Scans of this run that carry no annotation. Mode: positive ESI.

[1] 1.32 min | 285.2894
m/z 112.9882 intensité 646
m/z 117.0943 intensité 895
m/z 139.1110 intensité 1000
m/z 173.1579 intensité 208
m/z 225.1257 intensité 646
m/z 241.0362 intensité 958
m/z 243.2351 intensité 916
m/z 245.9723 intensité 938
m/z 268.9674 intensité 792

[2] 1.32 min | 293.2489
m/z 102.0943 intensité 192
m/z 112.1079 intensité 130
m/z 112.9925 intensité 101
m/z 140.1079 intensité 169
m/z 142.1227 intensité 325
m/z 157.0826 intensité 588
m/z 158.0874 intensité 341
m/z 158.1191 intensité 153
m/z 159.1215 intensité 185
m/z 160.1325 intensité 409
m/z 161.1358 intensité 130
m/z 188.1503 intensité 94
m/z 197.8859 intensité 127
m/z 273.2161 intensité 529
m/z 274.8965 intensité 136
m/z 286.8543 intensité 114
m/z 291.2210 intensité 101
m/z 293.2448 intensité 1000

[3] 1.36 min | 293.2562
m/z 140.1028 intensité 106
m/z 142.1214 intensité 145
m/z 157.0894 intensité 110
m/z 160.1323 intensité 1000
m/z 161.1328 intensité 120
m/z 208.9839 intensité 141
m/z 212.0644 intensité 205
m/z 254.9109 intensité 156
m/z 272.0986 intensité 102
m/z 273.2175 intensité 170
m/z 273.3341 intensité 28
m/z 273.7224 intensité 32
m/z 275.0111 intensité 177
m/z 277.3126 intensité 85
m/z 279.9764 intensité 113
m/z 280.1462 intensité 67
m/z 291.1595 intensité 95
m/z 291.2206 intensité 78

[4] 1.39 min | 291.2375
m/z 157.0778 intensité 337
m/z 160.0182 intensité 205
m/z 160.1348 intensité 1000
m/z 160.1919 intensité 54
m/z 160.9509 intensité 108
m/z 161.1367 intensité 271
m/z 248.0603 intensité 283
m/z 250.9771 intensité 265
m/z 268.0631 intensité 223
m/z 273.2162 intensité 982
m/z 288.6995 intensité 223
m/z 289.2934 intensité 277

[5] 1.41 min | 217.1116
m/z 113.9585 intensité 618
m/z 117.0636 intensité 200
m/z 137.0085 intensité 818
m/z 174.9895 intensité 909
m/z 176.9295 intensité 945
m/z 186.1025 intensité 782
m/z 186.9232 intensité 818
m/z 194.9457 intensité 855
m/z 198.0137 intensité 800
m/z 198.1370 intensité 818
m/z 208.0124 intensité 1000
m/z 215.1700 intensité 236
m/z 215.1933 intensité 727

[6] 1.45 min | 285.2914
m/z 101.0569 intensité 574
m/z 103.0752 intensité 852
m/z 108.9942 intensité 852
m/z 137.1271 intensité 723
m/z 139.1078 intensité 834
m/z 153.1264 intensité 815
m/z 164.1520 intensité 926
m/z 176.9636 intensité 611
m/z 187.1678 intensité 815
m/z 193.9992 intensité 426
m/z 195.9079 intensité 741
m/z 199.0620 intensité 704
m/z 216.1924 intensité 444
m/z 219.9948 intensité 815
m/z 241.0926 intensité 648
m/z 247.2401 intensité 760
m/z 249.2269 intensité 1000
m/z 261.2487 intensité 797

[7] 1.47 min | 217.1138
m/z 113.9614 intensité 397
m/z 117.0850 intensité 628
m/z 128.9823 intensité 589
m/z 133.0132 intensité 474
m/z 140.9089 intensité 667
m/z 157.0825 intensité 1000
m/z 158.0830 intensité 615
m/z 167.9674 intensité 526
m/z 170.9826 intensité 564
m/z 173.0494 intensité 615
m/z 176.9663 intensité 641
m/z 178.0054 intensité 538
m/z 189.1302 intensité 974
m/z 209.0653 intensité 538
m/z 215.0890 intensité 884
m/z 215.1930 intensité 128

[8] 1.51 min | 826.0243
m/z 221.1711 intensité 289
m/z 332.3503 intensité 115
m/z 539.9653 intensité 866
m/z 545.3467 intensité 346
m/z 551.8294 intensité 385
m/z 596.5442 intensité 577
m/z 654.5459 intensité 289
m/z 659.4727 intensité 366
m/z 730.3287 intensité 789
m/z 730.6083 intensité 539
m/z 790.4528 intensité 596
m/z 801.1401 intensité 442
m/z 822.0341 intensité 577
m/z 823.0612 intensité 1000

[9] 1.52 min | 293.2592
m/z 98.0964 intensité 137
m/z 115.9616 intensité 144
m/z 116.1031 intensité 137
m/z 157.0914 intensité 182
m/z 158.1231 intensité 158
m/z 160.1325 intensité 1000
m/z 183.8965 intensité 164
m/z 189.0427 intensité 154
m/z 195.0899 intensité 137
m/z 227.9604 intensité 158
m/z 234.9836 intensité 144
m/z 236.0279 intensité 140
m/z 265.9070 intensité 168
m/z 272.0977 intensité 151
m/z 272.8532 intensité 168
m/z 272.8828 intensité 158
m/z 273.2179 intensité 387
m/z 275.2295 intensité 219

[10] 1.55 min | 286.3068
m/z 88.0729 intensité 732
m/z 100.9909 intensité 553
m/z 156.0953 intensité 518
m/z 171.9883 intensité 661
m/z 186.1483 intensité 643
m/z 212.0085 intensité 839
m/z 221.1886 intensité 625
m/z 226.1613 intensité 768
m/z 249.2551 intensité 571
m/z 261.9534 intensité 732
m/z 270.9369 intensité 536
m/z 277.0630 intensité 875
m/z 284.2263 intensité 1000
m/z 284.2632 intensité 839

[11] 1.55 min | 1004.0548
m/z 447.1739 intensité 68
m/z 451.3281 intensité 98
m/z 677.9542 intensité 166
m/z 722.3218 intensité 117
m/z 743.9470 intensité 184
m/z 767.7757 intensité 117
m/z 777.9484 intensité 184
m/z 814.8039 intensité 141
m/z 823.8198 intensité 80
m/z 872.6796 intensité 233
m/z 930.0392 intensité 92
m/z 943.9899 intensité 1000
m/z 944.9929 intensité 442
m/z 945.0585 intensité 325
m/z 945.1184 intensité 123
m/z 945.6446 intensité 37
m/z 945.9829 intensité 251
m/z 973.2867 intensité 74

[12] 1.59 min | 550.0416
m/z 115.9594 intensité 372
m/z 255.9054 intensité 336
m/z 321.9316 intensité 321
m/z 354.8010 intensité 387
m/z 413.8060 intensité 255
m/z 463.2334 intensité 394
m/z 504.7932 intensité 299
m/z 507.8960 intensité 255
m/z 508.9823 intensité 409
m/z 519.0144 intensité 343
m/z 519.4995 intensité 336
m/z 526.4935 intensité 277
m/z 526.5300 intensité 277
m/z 526.9912 intensité 1000
m/z 538.0156 intensité 277
m/z 538.4929 intensité 285
m/z 539.0032 intensité 394
m/z 539.0330 intensité 416

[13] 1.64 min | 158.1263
m/z 78.0786 intensité 719
m/z 97.9679 intensité 312
m/z 111.0939 intensité 562
m/z 125.0065 intensité 1000
m/z 130.9625 intensité 734
m/z 141.0505 intensité 578
m/z 141.0907 intensité 578
m/z 141.9561 intensité 531
m/z 145.9463 intensité 172

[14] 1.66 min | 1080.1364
m/z 157.0438 intensité 185
m/z 157.0837 intensité 1000
m/z 158.0879 intensité 206
m/z 158.9547 intensité 160
m/z 159.0701 intensité 206
m/z 207.0344 intensité 172
m/z 321.8170 intensité 122
m/z 405.0408 intensité 198
m/z 764.9109 intensité 122
m/z 782.7614 intensité 177
m/z 795.9602 intensité 198
m/z 801.6627 intensité 126
m/z 810.9741 intensité 181
m/z 850.7698 intensité 189
m/z 922.0156 intensité 181
m/z 943.9803 intensité 139
m/z 955.0413 intensité 122
m/z 1040.8022 intensité 130

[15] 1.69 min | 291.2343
m/z 98.0926 intensité 182
m/z 102.0858 intensité 358
m/z 144.1015 intensité 321
m/z 160.1318 intensité 657
m/z 166.8785 intensité 336
m/z 214.9218 intensité 88
m/z 217.0184 intensité 387
m/z 245.0761 intensité 387
m/z 273.2196 intensité 1000
m/z 274.2161 intensité 569
m/z 275.2316 intensité 365

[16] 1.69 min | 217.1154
m/z 135.9252 intensité 484
m/z 145.0729 intensité 766
m/z 156.9319 intensité 578
m/z 174.9499 intensité 766
m/z 174.9906 intensité 812
m/z 203.8548 intensité 94
m/z 215.0502 intensité 1000

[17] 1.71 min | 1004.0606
m/z 142.8883 intensité 98
m/z 157.0766 intensité 145
m/z 395.9865 intensité 167
m/z 506.0284 intensité 141
m/z 584.8465 intensité 158
m/z 627.7740 intensité 179
m/z 692.5132 intensité 103
m/z 737.2121 intensité 188
m/z 790.9568 intensité 226
m/z 811.7751 intensité 132
m/z 848.8460 intensité 171
m/z 920.7977 intensité 94
m/z 943.5974 intensité 90
m/z 943.9928 intensité 1000
m/z 945.0004 intensité 201
m/z 946.0194 intensité 209
m/z 949.6091 intensité 120
m/z 980.6831 intensité 81

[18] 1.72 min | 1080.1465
m/z 157.0828 intensité 1000
m/z 158.0907 intensité 91
m/z 248.9634 intensité 138
m/z 406.4566 intensité 86
m/z 446.8717 intensité 86
m/z 491.4756 intensité 103
m/z 540.1137 intensité 111
m/z 593.5499 intensité 71
m/z 765.0667 intensité 76
m/z 791.7405 intensité 76
m/z 830.7518 intensité 98
m/z 886.9698 intensité 79
m/z 921.9973 intensité 76
m/z 942.2776 intensité 106
m/z 967.9260 intensité 88
m/z 1020.9935 intensité 130
m/z 1038.9374 intensité 74
m/z 1056.9601 intensité 86

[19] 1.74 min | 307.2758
m/z 157.0792 intensité 682
m/z 175.0290 intensité 1000
m/z 231.9709 intensité 460
m/z 233.0784 intensité 873
m/z 251.0211 intensité 492
m/z 267.0475 intensité 651
m/z 287.2912 intensité 825
m/z 287.9391 intensité 778

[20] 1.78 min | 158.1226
m/z 97.9686 intensité 520
m/z 99.9321 intensité 493
m/z 113.0279 intensité 644
m/z 116.1098 intensité 836
m/z 116.9798 intensité 630
m/z 128.9487 intensité 507
m/z 139.0752 intensité 767
m/z 139.1011 intensité 164
m/z 140.0979 intensité 726
m/z 141.9561 intensité 1000
m/z 141.9836 intensité 712
m/z 142.9550 intensité 548
m/z 155.0732 intensité 288

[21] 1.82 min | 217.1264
m/z 157.0793 intensité 600
m/z 173.0472 intensité 745
m/z 177.0514 intensité 891
m/z 186.0718 intensité 1000
m/z 186.9288 intensité 764
m/z 194.9487 intensité 691

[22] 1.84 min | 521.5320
m/z 299.8369 intensité 281
m/z 330.0734 intensité 421
m/z 335.1721 intensité 316
m/z 343.9866 intensité 219
m/z 347.9690 intensité 386
m/z 430.9656 intensité 395
m/z 455.5583 intensité 412
m/z 468.3322 intensité 377
m/z 474.0031 intensité 316
m/z 498.5075 intensité 1000
m/z 499.0042 intensité 254
m/z 502.0001 intensité 482
m/z 507.5837 intensité 623
m/z 508.8801 intensité 96
m/z 509.9984 intensité 228

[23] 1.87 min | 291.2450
m/z 128.1029 intensité 209
m/z 140.1032 intensité 243
m/z 141.1056 intensité 142
m/z 142.1238 intensité 243
m/z 158.1537 intensité 159
m/z 160.1329 intensité 1000
m/z 186.9617 intensité 159
m/z 202.0101 intensité 184
m/z 225.0265 intensité 284
m/z 234.9569 intensité 218
m/z 261.0632 intensité 155
m/z 271.0494 intensité 138
m/z 271.1968 intensité 142
m/z 272.0462 intensité 230
m/z 273.0251 intensité 146
m/z 273.2170 intensité 439
m/z 273.2487 intensité 130
m/z 275.2654 intensité 197

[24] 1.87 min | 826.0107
m/z 215.9709 intensité 724
m/z 227.9041 intensité 797
m/z 247.9321 intensité 536
m/z 254.9364 intensité 536
m/z 304.8434 intensité 580
m/z 329.9724 intensité 855
m/z 337.8990 intensité 623
m/z 358.8971 intensité 696
m/z 379.9004 intensité 782
m/z 469.9274 intensité 580
m/z 470.8981 intensité 710
m/z 503.9594 intensité 507
m/z 574.0567 intensité 522
m/z 581.9211 intensité 1000
m/z 609.0327 intensité 681
m/z 682.7057 intensité 551
m/z 804.6439 intensité 551
m/z 822.0276 intensité 696

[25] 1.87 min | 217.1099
m/z 99.0787 intensité 651
m/z 113.9608 intensité 606
m/z 130.0040 intensité 167
m/z 143.9921 intensité 621
m/z 157.0797 intensité 576
m/z 176.9299 intensité 500
m/z 183.0240 intensité 591
m/z 194.9434 intensité 1000
m/z 197.9582 intensité 379
m/z 201.1287 intensité 788
m/z 205.8689 intensité 591
m/z 206.1031 intensité 788
m/z 206.1859 intensité 106
m/z 206.2174 intensité 197
m/z 215.0712 intensité 485

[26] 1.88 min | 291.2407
m/z 157.0895 intensité 472
m/z 158.1162 intensité 461
m/z 160.1324 intensité 1000
m/z 189.0543 intensité 742
m/z 190.0789 intensité 461
m/z 213.1554 intensité 449
m/z 220.1757 intensité 371
m/z 235.1308 intensité 540
m/z 270.1820 intensité 573
m/z 271.0200 intensité 708
m/z 271.0986 intensité 405
m/z 271.1936 intensité 427
m/z 273.2184 intensité 382
m/z 274.2199 intensité 427
m/z 275.0377 intensité 427
m/z 289.1497 intensité 416
m/z 289.2154 intensité 933
m/z 289.2885 intensité 584

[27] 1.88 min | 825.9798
m/z 426.9396 intensité 746
m/z 489.1989 intensité 661
m/z 520.3863 intensité 610
m/z 522.4263 intensité 695
m/z 529.8200 intensité 627
m/z 559.6365 intensité 814
m/z 602.6023 intensité 1000
m/z 610.9641 intensité 593
m/z 684.0005 intensité 763
m/z 735.5240 intensité 661
m/z 763.3690 intensité 559
m/z 779.4508 intensité 796
m/z 809.1488 intensité 729
m/z 820.9417 intensité 525
m/z 822.0652 intensité 796
m/z 823.0125 intensité 542
m/z 824.0118 intensité 542
m/z 824.1603 intensité 593

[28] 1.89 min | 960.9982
m/z 132.9908 intensité 603
m/z 424.9233 intensité 741
m/z 430.8998 intensité 431
m/z 470.4708 intensité 913
m/z 557.8774 intensité 397
m/z 627.7607 intensité 483
m/z 653.8101 intensité 397
m/z 707.0530 intensité 569
m/z 725.9283 intensité 655
m/z 727.4463 intensité 1000
m/z 785.1330 intensité 621
m/z 787.8561 intensité 552
m/z 791.1100 intensité 603
m/z 800.3207 intensité 621
m/z 826.0121 intensité 707
m/z 940.9892 intensité 793
m/z 941.4862 intensité 965
m/z 958.0614 intensité 414

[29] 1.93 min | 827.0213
m/z 157.1069 intensité 371
m/z 225.9528 intensité 618
m/z 229.1464 intensité 494
m/z 247.8914 intensité 494
m/z 256.9228 intensité 505
m/z 263.8968 intensité 371
m/z 264.8868 intensité 416
m/z 265.9047 intensité 1000
m/z 337.8917 intensité 382
m/z 339.9431 intensité 629
m/z 340.8939 intensité 517
m/z 346.9122 intensité 472
m/z 431.9165 intensité 438
m/z 448.9110 intensité 517
m/z 546.0876 intensité 348
m/z 583.9197 intensité 416
m/z 718.9543 intensité 562
m/z 789.9688 intensité 472

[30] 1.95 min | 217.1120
m/z 129.9744 intensité 660
m/z 158.9705 intensité 880
m/z 199.9508 intensité 740
m/z 201.1879 intensité 520
m/z 205.0047 intensité 360
m/z 215.0536 intensité 1000

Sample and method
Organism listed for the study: Homo sapiens
Instrument: maXis
Study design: Skin swabs from many body sites of two healthy volunteers were analysed by LC-MS/MS to map the molecular composition of the skin surface in 3D. Beauty products used by the subjects and blanks are also included.
Data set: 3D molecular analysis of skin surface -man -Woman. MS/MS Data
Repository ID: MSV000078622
